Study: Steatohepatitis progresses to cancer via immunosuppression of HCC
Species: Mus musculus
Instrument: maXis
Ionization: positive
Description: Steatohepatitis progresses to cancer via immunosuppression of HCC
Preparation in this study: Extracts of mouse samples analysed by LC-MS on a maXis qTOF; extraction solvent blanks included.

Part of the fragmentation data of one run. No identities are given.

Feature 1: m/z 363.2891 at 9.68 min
363.2870   100, 361.2322   26, 170.1163   18, 266.1957   15, 361.0923   15, 157.9714   14, 242.1366   14, 75.0428   13, 247.2418   12, 327.0163   11, 361.1970   11, 160.1353   10, 124.0213   9, 163.0036   9, 121.0886   8, 163.0715   8, 361.2720   8, 313.7547   7, 341.1787   7, 194.0195   7, 181.0840   7, 285.1205   7

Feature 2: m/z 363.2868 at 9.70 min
363.2849   100, 331.2155   28, 339.2213   16, 119.0871   12, 361.2321   11, 85.0989   11, 231.1461   9, 223.0462   9, 259.1016   9, 320.2632   9, 187.0411   8, 302.9731   7, 361.3073   7, 167.0345   7, 361.3734   7, 95.0845   7, 188.1104   7, 302.1608   6, 335.2277   6, 151.0961   6, 237.8826   6, 336.2955   6

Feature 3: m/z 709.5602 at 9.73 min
353.2687   100, 379.2826   89, 354.2716   28, 380.2878   10, 363.2677   6, 353.1958   5, 528.9158   4

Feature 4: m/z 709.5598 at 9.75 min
353.2665   100, 379.2821   73, 354.2690   20, 380.2871   18, 377.2659   5

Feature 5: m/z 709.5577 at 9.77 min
353.2682   100, 379.2845   65, 354.2703   25, 380.2866   24, 381.2913   6

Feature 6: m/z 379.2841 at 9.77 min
379.2815   100, 377.2670   23, 343.1921   11, 269.0789   7, 361.2036   6, 231.1456   6, 297.0129   6, 377.3124   6, 128.0730   5, 314.2857   5, 255.2155   5, 340.2197   5, 83.0844   5, 340.1458   5, 187.1511   4, 350.2572   4, 98.9848   4, 155.0117   4, 172.9574   4, 345.2750   4, 359.2713   4, 295.2260   3

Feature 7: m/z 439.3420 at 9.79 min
439.3396   100, 279.8650   4, 376.1759   4, 85.0297   4, 125.0975   4, 204.1826   4, 283.1644   4, 306.2060   3, 196.1152   3, 164.1194   3, 371.2015   3, 115.1418   3, 183.1166   3, 189.0045   3, 203.1707   3, 393.2642   3, 425.3092   3, 255.1684   3, 331.2593   3, 130.0825   2, 186.9490   2, 231.1129   2

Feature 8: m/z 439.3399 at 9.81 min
439.3380   100, 437.3102   7, 437.1647   5, 320.1991   5, 373.2036   5, 339.2198   4, 420.3437   4, 247.8848   4, 253.2075   4, 82.9409   3, 321.1816   3, 283.2061   3, 368.1749   3, 397.1570   3, 205.0845   3, 321.2811   3, 163.0748   3, 221.0426   3, 149.1238   3, 246.1644   3, 403.1595   3, 131.0025   3

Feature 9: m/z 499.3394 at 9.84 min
499.3401   100, 497.2771   9, 140.0683   7, 497.3587   4, 497.3239   4, 496.4152   3, 479.3945   2, 496.3158   2, 497.4066   1, 480.2756   1, 89.0573   1, 218.1261   1, 496.2763   1, 132.1579   1, 133.1019   1, 441.2170   1, 483.3289   1, 284.1740   1, 285.2823   1, 261.0280   1, 496.3761   1, 319.2442   1

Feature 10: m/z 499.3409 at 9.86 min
499.3405   100, 140.0690   16, 497.2765   6, 497.3475   5, 141.0744   4, 480.2817   3, 168.0380   3, 462.2715   2, 460.2814   2, 496.2658   2, 496.3672   2, 339.2343   2, 460.9627   2, 383.2988   2, 101.0089   2, 381.1659   2, 441.2173   2, 480.4048   2, 179.0741   1, 289.1688   1, 284.1859   1, 413.3383   1

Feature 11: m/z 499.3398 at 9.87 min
499.3409   100, 140.0691   14, 497.2831   8, 497.3329   7, 465.2951   4, 319.1043   3, 368.1538   2, 215.1350   2, 113.1359   2, 343.2072   2, 261.0783   2, 484.3887   2, 132.1030   2, 184.0721   2, 479.3602   2, 138.0363   2, 160.0763   2, 376.7395   2, 455.3030   1, 460.2404   1, 377.2630   1, 137.0621   1

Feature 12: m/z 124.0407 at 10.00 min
124.0410   100, 78.0338   4
